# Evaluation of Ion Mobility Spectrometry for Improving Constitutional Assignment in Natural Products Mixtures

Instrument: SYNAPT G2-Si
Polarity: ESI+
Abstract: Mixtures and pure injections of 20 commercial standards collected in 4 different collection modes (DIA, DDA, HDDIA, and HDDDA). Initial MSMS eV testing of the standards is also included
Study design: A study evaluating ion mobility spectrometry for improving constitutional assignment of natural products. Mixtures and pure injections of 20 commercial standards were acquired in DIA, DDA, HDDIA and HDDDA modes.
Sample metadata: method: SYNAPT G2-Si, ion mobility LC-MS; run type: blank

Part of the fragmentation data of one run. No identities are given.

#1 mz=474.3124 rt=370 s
#1 429.0879; 422
#2 415.0357; 31
#3 369.1210; 36
#4 355.0691; 999
#5 341.0165; 43
#6 321.3143; 32
#7 295.1021; 68
#8 281.0502; 364
#9 225.1951; 52
#10 221.0836; 204
#11 219.1738; 32
#12 88.0209; 134

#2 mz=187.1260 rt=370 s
#1 88.0209; 999

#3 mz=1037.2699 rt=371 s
#1 1037.2700; 276
#2 577.1252; 31
#3 503.1071; 438
#4 429.0879; 422
#5 369.1210; 36
#6 355.0691; 999
#7 341.0165; 43
#8 338.3408; 72
#9 310.3096; 59
#10 295.1021; 68
#11 281.0502; 364
#12 223.0815; 36
#13 221.0836; 204
#14 219.1738; 32
#15 97.1007; 48
#16 95.0852; 31
#17 88.0209; 134
#18 83.0849; 83
#19 81.0689; 30
#20 69.0687; 47

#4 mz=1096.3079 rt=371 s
#1 1059.2899; 70
#2 1054.2968; 999
#3 1037.2700; 75
#4 503.1071; 119
#5 429.0879; 114
#6 355.0691; 270
#7 281.0502; 99
#8 221.0836; 55
#9 88.0209; 36
#10 83.0849; 23

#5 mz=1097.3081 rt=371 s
#1 1059.2899; 70
#2 1054.2968; 999
#3 1037.2700; 75
#4 503.1071; 119
#5 429.0879; 114
#6 355.0691; 270
#7 281.0502; 99
#8 221.0836; 55
#9 88.0209; 36
#10 83.0849; 23

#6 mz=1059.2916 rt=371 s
#1 1059.2899; 70
#2 1054.2968; 999
#3 1037.2700; 75
#4 503.1071; 119
#5 429.0879; 114
#6 355.0691; 270
#7 281.0502; 99
#8 221.0836; 55
#9 88.0209; 36
#10 83.0849; 23

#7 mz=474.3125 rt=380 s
#1 429.0881; 478
#2 415.0352; 30
#3 371.1044; 25
#4 355.0693; 999
#5 341.0169; 31
#6 338.3407; 99
#7 321.3146; 25
#8 295.1023; 81
#9 281.0504; 330
#10 279.0927; 191
#11 225.1951; 36
#12 221.0836; 249
#13 201.0460; 135
#14 187.1261; 26
#15 171.1477; 41
#16 109.1011; 24
#17 97.1007; 41
#18 95.0851; 30
#19 88.0210; 97
#20 83.0850; 81
#21 81.0692; 34
#22 69.0689; 37

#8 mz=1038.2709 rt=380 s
#1 577.1262; 34
#2 503.1072; 444
#3 429.0881; 478
#4 415.0352; 30
#5 371.1044; 25
#6 355.0693; 999
#7 341.0169; 31
#8 338.3407; 99
#9 321.3146; 25
#10 295.1023; 81
#11 281.0504; 330
#12 279.0927; 191
#13 225.1951; 36
#14 221.0836; 249
#15 201.0460; 135
#16 187.1261; 26
#17 109.1011; 24
#18 97.1007; 41
#19 88.0210; 97
#20 83.0850; 81
#21 81.0692; 34
#22 69.0689; 37

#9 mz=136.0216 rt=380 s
#1 97.1007; 421
#2 88.0210; 999
#3 83.0850; 830
#4 81.0692; 352
#5 69.0689; 378

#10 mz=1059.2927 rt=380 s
#1 1054.2972; 999
#2 1037.2706; 96
#3 503.1072; 127
#4 429.0881; 137
#5 355.0693; 287
#6 338.3407; 29
#7 295.1023; 23
#8 281.0504; 95
#9 279.0927; 55
#10 221.0836; 72
#11 201.0460; 39
#12 88.0210; 28
#13 83.0850; 23

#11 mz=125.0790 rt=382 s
#1 115.9640; 679
#2 100.9567; 527
#3 99.9680; 123
#4 98.9611; 999
#5 90.9762; 97
#6 89.0591; 45
#7 74.9366; 67

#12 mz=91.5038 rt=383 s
#1 89.0591; 630
#2 88.0034; 690
#3 83.9293; 999
#4 74.9366; 944

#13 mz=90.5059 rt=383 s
#1 88.0034; 690
#2 83.9293; 999
#3 74.9366; 944

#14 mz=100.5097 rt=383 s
#1 98.9611; 999
#2 90.9762; 97
#3 89.0591; 45
#4 88.0034; 49
#5 83.9293; 71
#6 74.9366; 67

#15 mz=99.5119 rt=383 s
#1 90.9762; 999
#2 89.0591; 460
#3 88.0034; 503
#4 83.9293; 729
#5 74.9366; 689

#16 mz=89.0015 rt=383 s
#1 83.9293; 999
#2 74.9366; 944

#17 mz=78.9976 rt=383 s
#1 74.9366; 999

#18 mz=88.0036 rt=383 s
#1 88.0034; 690
#2 83.9293; 999
#3 74.9366; 944
